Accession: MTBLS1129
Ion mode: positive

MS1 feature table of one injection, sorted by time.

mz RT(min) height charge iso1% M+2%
850.553 8.52 3.1e3 - - -
271.154 8.52 2.9e3 - - -
540.462 8.52 9.3e3 1 34 7
584.486 8.52 7.9e3 - - -
557.458 8.52 6.2e3 1 18 -
427.305 8.52 6.1e3 - - -
585.497 8.52 3.0e3 - - -
473.359 8.53 1.4e4 1 24 4
217.104 8.53 8.7e3 - - -
512.428 8.53 7.3e3 - - -
271.151 8.53 3.1e3 - - -
686.440 8.53 3.1e3 - - -
638.609 8.54 9.1e3 1 42 -
136.021 8.54 4.5e3 - - -
664.628 8.54 2.6e3 1 48 -
149.081 8.55 5.0e3 - - -
140.998 8.55 2.8e3 - - -
664.619 8.55 2.6e3 1 47 -
406.264 8.55 5.1e3 - - -
429.238 8.59 8.4e3 1 24 10
118.122 8.59 7.6e3 - - -
121.028 8.59 4.1e3 - - -
167.033 8.59 3.3e3 - - -
149.023 8.60 1.2e4 - - -
247.167 8.60 5.1e3 - - -
230.141 8.60 3.1e3 - - -
217.104 8.62 8.7e3 - - -
220.023 8.63 6.0e3 - - -
248.055 8.64 4.3e3 - - -
401.340 8.65 4.0e3 1 30 -
383.202 8.66 4.0e3 - - -
158.153 8.66 2.8e3 - - -
349.181 8.66 3.3e3 - - -
459.299 8.67 1.1e4 1 23 -
481.282 8.67 5.0e3 1 30 -
403.239 8.67 3.9e3 1 28 -
235.043 8.67 2.7e3 - - -
504.359 8.67 5.3e3 1 37 9
235.043 8.70 2.7e3 - - -
550.625 8.71 9.4e3 1 38 9
